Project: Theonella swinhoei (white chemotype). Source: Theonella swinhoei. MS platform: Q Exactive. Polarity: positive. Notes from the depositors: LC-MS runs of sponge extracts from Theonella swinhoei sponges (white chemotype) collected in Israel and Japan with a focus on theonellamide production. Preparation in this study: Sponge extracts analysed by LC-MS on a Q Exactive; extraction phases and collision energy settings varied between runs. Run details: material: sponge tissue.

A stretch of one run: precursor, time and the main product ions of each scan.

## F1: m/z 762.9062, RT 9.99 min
107.9669 | 179 / 165.9255 | 260 / 322.8677 | 37 / 333.7470 | 50 / 691.4388 | 999 / 691.9395 | 694 / 692.4432 | 328 / 692.9534 | 48 / 732.3452 | 72

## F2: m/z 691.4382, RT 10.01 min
109.1015 | 24 / 120.0809 | 46 / 121.1012 | 24 / 123.1172 | 21 / 130.0652 | 23 / 133.0607 | 31 / 149.1324 | 29 / 213.0864 | 123 / 215.1289 | 27 / 230.1135 | 191 / 330.1069 | 23 / 495.3249 | 28 / 549.3201 | 39 / 549.4873 | 672 / 550.4899 | 324 / 551.4935 | 95 / 569.3558 | 45 / 594.7745 | 23 / 613.5398 | 25 / 631.2848 | 21 / 682.4349 | 98 / 682.9393 | 29 / 683.4333 | 40 / 691.4385 | 999

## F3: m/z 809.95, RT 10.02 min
120.0810 | 66 / 165.0704 | 73 / 166.0780 | 118 / 175.0340 | 999 / 176.0378 | 42 / 181.1009 | 197 / 191.0856 | 26 / 194.0731 | 31 / 201.0982 | 38 / 209.0958 | 905 / 210.0992 | 126 / 214.0068 | 26 / 226.1229 | 101 / 260.0121 | 88 / 296.1285 | 21 / 655.2391 | 26 / 690.2742 | 34 / 691.4366 | 179 / 691.9427 | 107 / 692.4423 | 34

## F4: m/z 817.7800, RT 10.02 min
120.0808 | 202 / 165.0699 | 127 / 166.0778 | 185 / 167.0812 | 21 / 181.1009 | 347 / 182.1046 | 35 / 184.1118 | 33 / 191.0855 | 29 / 194.0722 | 99 / 209.0958 | 999 / 210.0991 | 164 / 226.1224 | 97 / 691.4413 | 26 / 691.9378 | 22

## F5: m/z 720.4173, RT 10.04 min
141.1885 | 38 / 283.9635 | 37 / 286.9885 | 52 / 549.4822 | 61 / 583.5926 | 53 / 607.3911 | 43 / 629.0358 | 43 / 691.4393 | 999 / 691.9391 | 676 / 692.4404 | 601 / 692.9426 | 153

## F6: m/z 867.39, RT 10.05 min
175.1187 | 157 / 201.0979 | 999 / 202.1012 | 101 / 667.3002 | 43 / 867.3904 | 237

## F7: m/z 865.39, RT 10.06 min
175.1187 | 169 / 201.0978 | 999 / 202.1013 | 61 / 665.2996 | 51 / 865.3906 | 268

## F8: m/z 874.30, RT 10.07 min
153.0697 | 22 / 165.0696 | 140 / 166.0775 | 212 / 167.0816 | 27 / 181.1009 | 347 / 182.1043 | 59 / 184.1120 | 29 / 191.0852 | 53 / 194.0724 | 74 / 209.0958 | 999 / 210.0991 | 159 / 211.1108 | 26 / 212.0065 | 21 / 214.0038 | 21 / 219.0916 | 34 / 226.1220 | 109

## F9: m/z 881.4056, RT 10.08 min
175.1188 | 162 / 201.0979 | 999 / 202.1013 | 103 / 209.0958 | 50

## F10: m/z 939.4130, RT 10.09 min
159.0915 | 245 / 188.0704 | 548 / 191.1180 | 258 / 205.0968 | 435 / 219.1126 | 452 / 263.1018 | 293 / 267.1485 | 677 / 295.1436 | 430 / 302.1129 | 185 / 320.1235 | 999 / 321.1253 | 192 / 321.1598 | 237 / 366.1801 | 451 / 410.1704 | 734 / 411.1754 | 182 / 467.1916 | 235 / 481.2084 | 279 / 507.2211 | 191 / 614.2581 | 167 / 628.2755 | 198 / 738.3784 | 164 / 802.3749 | 470 / 803.3784 | 252 / 807.3992 | 224 / 819.4039 | 297 / 835.3911 | 142 / 871.3973 | 588 / 872.3995 | 301

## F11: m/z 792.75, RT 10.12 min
120.0808 | 121 / 165.0694 | 93 / 166.0776 | 185 / 181.1009 | 368 / 182.1042 | 58 / 191.0854 | 50 / 194.0721 | 71 / 209.0957 | 999 / 210.0993 | 160 / 219.0913 | 20 / 226.1224 | 144 / 227.1265 | 21 / 609.2280 | 33 / 627.2396 | 39 / 637.2283 | 37 / 655.2369 | 37 / 690.2719 | 85 / 691.4383 | 43

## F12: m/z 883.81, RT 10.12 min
165.0695 | 46 / 166.0774 | 73 / 175.1186 | 175 / 176.1225 | 34 / 181.1009 | 131 / 182.1044 | 26 / 194.0719 | 35 / 201.0979 | 999 / 202.1014 | 263 / 203.1034 | 44 / 209.0957 | 368 / 210.0989 | 89 / 226.1218 | 58 / 682.3178 | 53 / 683.3235 | 27

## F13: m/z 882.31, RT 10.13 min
175.1187 | 173 / 181.1010 | 35 / 201.0979 | 999 / 202.1013 | 108 / 209.0958 | 103 / 681.3145 | 62 / 682.3174 | 33

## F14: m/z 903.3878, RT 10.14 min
68.9041 | 54 / 81.8697 | 46 / 118.0746 | 52 / 120.0813 | 62 / 175.0334 | 60 / 175.1186 | 101 / 201.0979 | 999 / 261.2985 | 70 / 503.9298 | 69 / 605.2756 | 87 / 689.4398 | 56 / 728.2767 | 80 / 729.2745 | 481 / 780.7148 | 56 / 797.0648 | 73

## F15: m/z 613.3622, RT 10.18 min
515.3949 | 999 / 516.3979 | 353 / 533.4048 | 118 / 534.4080 | 45 / 613.3615 | 58

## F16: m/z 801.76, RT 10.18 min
120.0808 | 122 / 165.0695 | 100 / 166.0775 | 147 / 181.1009 | 337 / 182.1043 | 44 / 184.1120 | 47 / 191.0846 | 40 / 194.0722 | 67 / 209.0958 | 999 / 210.0991 | 159 / 219.0918 | 32 / 226.1225 | 185 / 296.1284 | 28 / 490.1562 | 28 / 627.2398 | 45 / 655.2347 | 52 / 690.2664 | 76

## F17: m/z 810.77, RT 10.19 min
120.0808 | 51 / 165.0696 | 102 / 166.0773 | 144 / 175.0337 | 113 / 181.1009 | 304 / 182.1041 | 54 / 184.1119 | 50 / 191.0851 | 49 / 194.0729 | 50 / 198.1281 | 27 / 201.0981 | 27 / 209.0958 | 999 / 210.0993 | 194 / 212.0062 | 26 / 226.1221 | 160 / 655.2352 | 21 / 673.2515 | 24 / 690.2717 | 82 / 691.2735 | 49

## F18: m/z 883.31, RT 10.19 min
165.0700 | 124 / 166.0774 | 210 / 175.1189 | 54 / 181.1009 | 376 / 182.1045 | 71 / 191.0851 | 30 / 194.0726 | 77 / 201.0978 | 354 / 202.1009 | 55 / 209.0957 | 999 / 210.0992 | 155 / 226.1225 | 160 / 881.3903 | 29

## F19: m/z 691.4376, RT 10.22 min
99.0806 | 23 / 107.0855 | 30 / 121.1009 | 35 / 123.0798 | 23 / 155.1062 | 32 / 183.1381 | 39 / 223.1684 | 28 / 393.4114 | 27 / 495.3255 | 28 / 549.4865 | 869 / 550.4910 | 518 / 551.4885 | 92 / 691.4378 | 999

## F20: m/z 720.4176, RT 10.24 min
109.1001 | 31 / 214.1685 | 37 / 661.4792 | 38 / 691.4365 | 997 / 691.9394 | 999 / 692.4415 | 440 / 692.9420 | 83

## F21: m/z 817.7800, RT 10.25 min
120.0809 | 159 / 165.0697 | 107 / 165.1016 | 26 / 166.0775 | 177 / 167.0816 | 31 / 181.1009 | 332 / 182.1045 | 49 / 184.1118 | 43 / 191.0854 | 53 / 194.0723 | 75 / 207.1128 | 23 / 209.0958 | 999 / 210.0991 | 164 / 212.0065 | 21 / 214.0041 | 30 / 219.0914 | 28 / 226.1222 | 68 / 296.1267 | 22

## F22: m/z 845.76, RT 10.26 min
181.1010 | 186 / 209.0957 | 859 / 210.0995 | 174 / 226.1224 | 187 / 757.2166 | 190 / 757.7112 | 390 / 758.2175 | 221 / 791.7421 | 147 / 797.7352 | 151 / 800.2384 | 261 / 800.7376 | 290 / 801.2375 | 185 / 805.7424 | 230 / 806.2439 | 212 / 806.7361 | 286 / 807.2390 | 141 / 819.2381 | 149 / 819.7465 | 221 / 826.7501 | 141 / 827.2443 | 190 / 827.7452 | 432 / 828.2480 | 432 / 828.7448 | 158 / 835.7512 | 497 / 836.2498 | 508 / 836.7524 | 999 / 837.2512 | 697 / 837.7520 | 385

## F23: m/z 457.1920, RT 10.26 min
70.0657 | 29 / 80.9483 | 25 / 86.0973 | 33 / 100.1124 | 999 / 101.1159 | 31 / 175.1185 | 226 / 201.0981 | 491 / 285.0947 | 100 / 297.2416 | 110 / 369.8061 | 28 / 370.7213 | 28 / 371.1328 | 37

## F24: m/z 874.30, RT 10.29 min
165.0695 | 159 / 166.0776 | 199 / 181.1009 | 339 / 182.1044 | 49 / 191.0851 | 79 / 194.0722 | 80 / 209.0957 | 999 / 210.0993 | 169 / 226.1225 | 114

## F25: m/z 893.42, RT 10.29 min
175.1189 | 202 / 201.0980 | 999 / 202.1013 | 65 / 209.0955 | 117 / 226.1219 | 37 / 693.3312 | 83 / 694.3362 | 38 / 803.2690 | 21 / 803.7676 | 37 / 804.2613 | 39 / 893.4241 | 286

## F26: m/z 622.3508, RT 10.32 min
73.0290 | 146 / 175.9618 | 39 / 184.0730 | 65 / 315.6993 | 33 / 338.9242 | 34 / 363.2327 | 43 / 452.9155 | 40 / 524.3840 | 999 / 525.3871 | 296 / 542.3939 | 388 / 543.3997 | 82 / 597.8792 | 39 / 622.3475 | 258

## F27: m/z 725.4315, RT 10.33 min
133.0856 | 21 / 290.1703 | 25 / 333.9551 | 21 / 485.3717 | 96 / 607.2798 | 21 / 627.4108 | 32 / 628.4310 | 999 / 691.4371 | 538 / 691.9396 | 535 / 692.4434 | 245

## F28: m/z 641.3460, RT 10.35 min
84.0812 | 27 / 130.0863 | 79 / 142.0859 | 20 / 187.1081 | 86 / 205.1181 | 285 / 339.2675 | 22 / 497.3704 | 73 / 542.3395 | 26 / 543.3794 | 999 / 544.3828 | 344

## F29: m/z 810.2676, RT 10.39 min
120.0806 | 127 / 130.9117 | 34 / 165.0694 | 47 / 166.0773 | 129 / 175.0344 | 123 / 175.1322 | 48 / 181.1008 | 373 / 194.0727 | 87 / 209.0956 | 999 / 210.0996 | 207 / 226.1218 | 67 / 255.8769 | 59 / 323.3863 | 61 / 398.3190 | 58 / 433.0374 | 61 / 562.6659 | 60 / 669.6377 | 63 / 691.4420 | 120 / 755.1561 | 74

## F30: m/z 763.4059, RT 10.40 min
107.9672 | 88 / 165.9250 | 202 / 360.3256 | 47 / 408.0922 | 181 / 575.5013 | 214 / 691.4379 | 999 / 691.9385 | 779 / 692.4429 | 356 / 692.9408 | 104 / 732.3424 | 265

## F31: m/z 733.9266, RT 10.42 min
107.9671 | 418 / 682.9338 | 22 / 691.4379 | 999 / 691.9398 | 871 / 692.4409 | 460 / 692.9374 | 89

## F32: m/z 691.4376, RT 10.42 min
98.8725 | 21 / 109.1013 | 104 / 121.1013 | 42 / 127.0631 | 26 / 183.1384 | 29 / 239.2385 | 34 / 457.9968 | 23 / 549.4862 | 891 / 550.4901 | 508 / 551.4930 | 56 / 581.9992 | 29 / 691.4386 | 999

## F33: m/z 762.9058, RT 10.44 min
107.9671 | 171 / 137.1531 | 40 / 156.1017 | 51 / 165.9251 | 252 / 180.0835 | 38 / 241.1901 | 67 / 284.1383 | 65 / 312.2278 | 261 / 380.0962 | 52 / 408.0917 | 573 / 409.0905 | 53 / 513.2779 | 54 / 556.2876 | 66 / 607.2216 | 74 / 640.3804 | 52 / 650.2286 | 259 / 683.3925 | 58 / 691.4379 | 999 / 691.9411 | 545 / 692.4421 | 410 / 720.3024 | 244 / 732.3405 | 92 / 735.3188 | 70

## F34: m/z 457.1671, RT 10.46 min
70.0657 | 23 / 80.9484 | 29 / 92.1064 | 58 / 181.0458 | 17 / 195.0630 | 125 / 199.0573 | 31 / 248.3107 | 18 / 267.0832 | 71 / 281.0993 | 254 / 285.0938 | 479 / 286.0974 | 38 / 353.1199 | 120 / 354.1244 | 26 / 371.1305 | 300 / 372.1353 | 63 / 392.6838 | 18 / 427.8828 | 18 / 457.1674 | 999

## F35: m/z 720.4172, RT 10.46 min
145.9867 | 30 / 409.0210 | 39 / 488.1785 | 33 / 495.3260 | 50 / 549.4850 | 74 / 564.5013 | 51 / 597.7510 | 34 / 601.5126 | 36 / 691.4390 | 999 / 691.9409 | 538 / 692.4395 | 447 / 692.9474 | 66 / 693.4542 | 38

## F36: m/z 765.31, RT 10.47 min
107.9675 | 49 / 156.1010 | 45 / 167.9222 | 65 / 241.3020 | 34 / 285.1454 | 38 / 312.2285 | 43 / 368.9953 | 40 / 399.7798 | 49 / 407.9081 | 43 / 410.0904 | 237 / 411.0950 | 46 / 412.9356 | 47 / 434.8033 | 43 / 575.5022 | 83 / 576.5058 | 58 / 577.5190 | 999 / 652.2247 | 93 / 691.4373 | 157 / 691.9365 | 179 / 692.4411 | 221 / 692.9399 | 69 / 695.6992 | 44 / 732.3428 | 47 / 733.3478 | 60

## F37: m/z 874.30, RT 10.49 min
165.0699 | 147 / 166.0774 | 203 / 167.0815 | 25 / 181.1009 | 363 / 182.1052 | 30 / 184.1115 | 23 / 191.0858 | 35 / 194.0723 | 117 / 209.0957 | 999 / 210.0986 | 178 / 226.1220 | 43 / 294.8420 | 23 / 549.2447 | 28 / 577.2413 | 41 / 591.2557 | 101 / 592.2573 | 31 / 691.3229 | 45 / 705.3334 | 112

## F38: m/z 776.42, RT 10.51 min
107.9670 | 122 / 379.9563 | 24 / 591.7540 | 21 / 604.7808 | 145 / 633.7627 | 112 / 691.4376 | 363 / 691.9384 | 258 / 692.4385 | 137 / 718.6608 | 39 / 731.6871 | 999

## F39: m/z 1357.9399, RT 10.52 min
187.1480 | 150 / 191.1428 | 264 / 205.1582 | 147 / 223.1688 | 999 / 224.1722 | 371 / 245.1894 | 198 / 251.1998 | 144 / 263.2003 | 878 / 264.2040 | 378 / 267.2309 | 246 / 268.2350 | 88 / 289.2153 | 146 / 291.1597 | 83 / 307.2266 | 169 / 355.2630 | 194 / 356.2644 | 85 / 373.2742 | 315 / 374.2771 | 283 / 533.3627 | 154 / 534.3643 | 152 / 551.3704 | 258 / 552.3778 | 230 / 569.3842 | 87 / 570.3873 | 220 / 583.3989 | 153 / 584.4044 | 150 / 601.4100 | 135 / 602.4141 | 164

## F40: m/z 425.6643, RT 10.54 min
60.0815 | 33 / 80.9485 | 37 / 82.9448 | 22 / 92.1065 | 84 / 102.9403 | 23 / 107.9673 | 35 / 154.1475 | 24 / 185.0981 | 127 / 327.3216 | 26 / 335.1171 | 37 / 341.6512 | 52 / 342.1510 | 27 / 356.6560 | 36 / 357.6602 | 37 / 364.6541 | 999 / 365.1552 | 636 / 365.6593 | 358 / 366.1627 | 158 / 371.8002 | 31 / 373.6591 | 88 / 378.6514 | 100 / 379.6554 | 29 / 403.6675 | 39

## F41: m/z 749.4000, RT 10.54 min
115.9561 | 33 / 116.9477 | 40 / 126.8481 | 34 / 129.0609 | 31 / 138.9064 | 253 / 167.9369 | 31 / 231.9607 | 40 / 577.5191 | 164 / 578.5219 | 47 / 607.1475 | 44 / 691.4370 | 999 / 691.9391 | 719 / 692.4387 | 226 / 732.3372 | 52

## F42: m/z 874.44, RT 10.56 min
165.0697 | 122 / 166.0772 | 206 / 181.1008 | 379 / 182.1043 | 36 / 191.0852 | 36 / 209.0957 | 999 / 210.0989 | 190 / 226.1224 | 52 / 375.1654 | 44 / 432.1884 | 96 / 515.2418 | 90 / 533.2509 | 38 / 549.2466 | 396 / 550.2470 | 38 / 559.2300 | 49 / 560.2344 | 36 / 563.2598 | 41 / 577.2390 | 474 / 578.2432 | 126 / 591.2581 | 110 / 592.2557 | 42 / 673.3077 | 36 / 691.3188 | 427 / 692.3226 | 185 / 705.3351 | 109 / 706.3396 | 41 / 846.4427 | 91 / 874.4431 | 130

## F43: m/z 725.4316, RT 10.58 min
263.1867 | 23 / 274.0357 | 28 / 302.8844 | 24 / 342.8351 | 24 / 635.1515 | 24 / 668.1247 | 27 / 691.4373 | 999 / 691.9401 | 882 / 692.4417 | 356 / 692.9418 | 114

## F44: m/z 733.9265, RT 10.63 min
107.9671 | 373 / 495.3279 | 25 / 549.3231 | 24 / 682.4285 | 24 / 691.4385 | 999 / 691.9399 | 825 / 692.4415 | 402 / 692.9427 | 96

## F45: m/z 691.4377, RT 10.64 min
107.0865 | 16 / 109.1014 | 18 / 121.1012 | 19 / 123.0808 | 16 / 183.1372 | 25 / 223.1690 | 26 / 237.2200 | 21 / 264.2028 | 17 / 321.9217 | 17 / 437.1551 | 16 / 495.3269 | 32 / 549.3206 | 76 / 549.4869 | 621 / 549.8201 | 19 / 550.4918 | 412 / 551.4942 | 78 / 559.3309 | 19 / 593.3477 | 15 / 682.4343 | 22 / 682.9322 | 22 / 691.4384 | 999

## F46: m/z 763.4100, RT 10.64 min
107.9670 | 187 / 165.9252 | 243 / 167.9222 | 43 / 179.2203 | 27 / 278.9690 | 29 / 292.3541 | 28 / 433.1670 | 34 / 495.3217 | 38 / 575.5018 | 176 / 691.4390 | 999 / 691.9408 | 823 / 692.4391 | 459 / 692.9422 | 62 / 693.4390 | 36 / 732.3474 | 148 / 755.5898 | 32

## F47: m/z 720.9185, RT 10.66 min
176.2129 | 29 / 221.1184 | 24 / 271.1257 | 25 / 495.3262 | 26 / 549.4832 | 39 / 565.2072 | 27 / 691.4388 | 999 / 691.9395 | 573 / 692.4423 | 332 / 692.9423 | 109

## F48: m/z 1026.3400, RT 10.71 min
206.1681 | 7 / 503.5416 | 11 / 628.1697 | 9 / 945.2247 | 11 / 958.3049 | 114 / 959.3041 | 76 / 1026.3419 | 999

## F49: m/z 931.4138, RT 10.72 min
159.0914 | 197 / 188.0703 | 517 / 191.1176 | 192 / 205.0969 | 448 / 219.1125 | 346 / 263.1022 | 178 / 267.1487 | 469 / 274.1177 | 129 / 295.1433 | 292 / 302.1129 | 179 / 320.1235 | 999 / 321.1260 | 148 / 321.1596 | 222 / 341.1815 | 142 / 366.1805 | 384 / 410.1703 | 551 / 467.1902 | 211 / 481.2072 | 212 / 507.2206 | 146 / 614.2599 | 167 / 628.2766 | 135 / 673.2957 | 166 / 729.3574 | 147 / 786.3803 | 645 / 787.3827 | 264 / 803.4070 | 148 / 855.4012 | 469 / 856.4031 | 223

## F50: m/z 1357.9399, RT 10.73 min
187.1482 | 138 / 191.1431 | 329 / 207.1376 | 161 / 219.1741 | 163 / 223.1688 | 999 / 224.1722 | 445 / 227.1786 | 152 / 245.1905 | 280 / 263.2000 | 916 / 264.2034 | 433 / 267.2318 | 311 / 289.2151 | 215 / 291.1588 | 178 / 307.2257 | 228 / 319.2619 | 96 / 355.2632 | 169 / 356.2653 | 150 / 373.2730 | 404 / 374.2766 | 210 / 441.3334 | 219 / 534.3650 | 254 / 551.3702 | 181 / 552.3777 | 316 / 569.3822 | 233 / 570.3811 | 341 / 584.4014 | 195 / 601.4097 | 238 / 602.4096 | 218

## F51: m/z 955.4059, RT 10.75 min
174.0550 | 197 / 202.0496 | 79 / 219.1128 | 81 / 237.0867 | 293 / 263.1027 | 85 / 267.1500 | 247 / 295.1446 | 225 / 321.1602 | 149 / 324.1187 | 89 / 352.1130 | 999 / 353.1177 | 163 / 366.1835 | 154 / 410.1729 | 217 / 499.1822 | 693 / 500.1862 | 82 / 646.2509 | 236 / 717.2812 | 120 / 802.3760 | 275 / 803.3773 | 93 / 807.4000 | 90 / 860.8630 | 244 / 861.3612 | 207 / 864.3616 | 70 / 871.3939 | 323 / 872.4084 | 152 / 896.4261 | 91 / 922.4378 | 148 / 953.9039 | 191
